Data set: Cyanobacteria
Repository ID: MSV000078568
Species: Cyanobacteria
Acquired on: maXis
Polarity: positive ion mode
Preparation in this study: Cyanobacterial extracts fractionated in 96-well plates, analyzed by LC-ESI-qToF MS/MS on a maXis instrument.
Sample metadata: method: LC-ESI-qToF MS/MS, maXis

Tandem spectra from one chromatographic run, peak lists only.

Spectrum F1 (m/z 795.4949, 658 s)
Very strong [over 50%]: 497.3069, 519.2926, 791.5263, 792.5535, 793.5357, 793.5725, 793.7216
Strong [20 to 50%]: 171.1291, 232.9143, 257.2007, 279.0920, 279.1261, 281.1010, 317.1979, 320.8681, 321.8642, 431.9127, 566.8871, 592.8115, 644.3510, 726.6723, 770.1575

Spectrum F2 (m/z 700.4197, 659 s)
Very strong [over 50%]: 430.9202, 477.2796, 478.2860
Strong [20 to 50%]: 158.9639, 226.9529, 229.1398, 274.1585, 284.1285, 320.1477, 362.9325, 416.2050, 417.2511, 477.3605, 498.8973, 505.3166, 528.3334, 590.3513, 640.4465, 641.4631, 669.9600, 697.4980, 698.4755

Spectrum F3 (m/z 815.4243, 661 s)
Very strong [over 50%]: 747.5009
Strong [20 to 50%]: 748.5045
Medium [5 to 20%]: 469.2805, 519.2943, 749.5071, 769.4805

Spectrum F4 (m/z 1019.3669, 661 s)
Very strong [over 50%]: 747.5009, 748.5035
Medium [5 to 20%]: 469.2748, 494.5713, 519.2902, 522.6013, 538.4614, 559.2840, 749.4932, 750.5312, 769.4879, 770.4816, 771.4866, 837.4799, 854.8283, 902.5726, 956.7528, 973.4418, 974.4388, 975.4299, 1016.7174, 1017.6846

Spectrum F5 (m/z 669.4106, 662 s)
Very strong [over 50%]: 226.9516
Strong [20 to 50%]: 115.1074, 158.9679, 197.0813, 247.1248, 283.1501, 289.2431, 313.2745, 359.1309, 362.9240, 371.2379, 430.9108, 438.1427, 469.2741, 569.5581, 600.1859, 625.9325, 631.5557, 650.4272, 666.4841, 667.4221, 667.4797

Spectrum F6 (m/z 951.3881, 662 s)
Very strong [over 50%]: 747.5021
Strong [20 to 50%]: 158.9638, 748.5063, 749.5049, 905.4586
Medium [5 to 20%]: 226.9524, 227.9517, 326.3535, 330.2583, 449.2836, 469.2772, 469.3099, 469.4551, 509.2736, 522.5923, 559.2895, 573.4445, 769.4822, 881.5239, 906.4641, 948.7489, 949.6647

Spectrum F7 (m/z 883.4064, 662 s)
Very strong [over 50%]: 747.5013
Strong [20 to 50%]: 748.5062
Medium [5 to 20%]: 469.2756, 494.5650, 519.2875, 749.5078, 879.4836
Weak [up to 5%]: 226.9498, 447.2908, 748.5995, 750.5151, 880.4940, 881.5750

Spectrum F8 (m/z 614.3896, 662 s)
Very strong [over 50%]: 548.4724, 611.4260, 611.9238, 612.4144
Strong [20 to 50%]: 177.1634, 207.0943, 217.0885, 287.0138, 290.8188, 299.1887, 386.2197, 411.9315, 413.2532, 447.2529, 475.3326, 495.2991, 502.3275, 571.3736, 584.3940, 611.5853, 612.1987, 612.5311

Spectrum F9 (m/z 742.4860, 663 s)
Very strong [over 50%]: 469.2760, 519.2924
Strong [20 to 50%]: 285.2420, 335.2591, 563.4741
Medium [5 to 20%]: 99.0436, 123.1311, 211.2060, 219.2105, 226.9497, 241.0688, 243.0892, 263.1277, 447.3203, 466.3002, 470.2742, 495.2966, 499.2063, 505.8503, 554.3740, 564.4770, 585.4364

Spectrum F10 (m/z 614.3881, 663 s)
Very strong [over 50%]: 502.3164, 611.9301
Strong [20 to 50%]: 99.0477, 158.9712, 203.9964, 228.1383, 242.9232, 261.1415, 283.1337, 393.2637, 415.2256, 463.1650, 503.3136, 517.5087, 526.4099, 548.4575, 558.3928, 582.9053, 611.3822, 611.4238, 611.4913, 612.4366

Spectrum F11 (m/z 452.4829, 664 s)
Very strong [over 50%]: 133.9625, 178.9905, 181.0704, 184.8925, 216.7459, 216.9276, 226.9497, 228.2796, 261.0193, 282.3140, 307.2554, 315.1852, 334.2666, 337.3442, 340.3588, 357.2032, 359.3840, 434.4067, 435.0124, 436.4828, 450.2505, 450.4912

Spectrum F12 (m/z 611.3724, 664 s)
Very strong [over 50%]: 179.1050, 210.9264, 277.1720, 283.3179, 328.3845, 336.9294, 355.0702, 357.2069, 364.2553, 420.9940, 449.7060, 474.9234, 501.1314, 501.3675, 502.3111, 503.3173, 512.4601, 573.3785, 592.4992, 608.4285, 608.9198, 609.6843
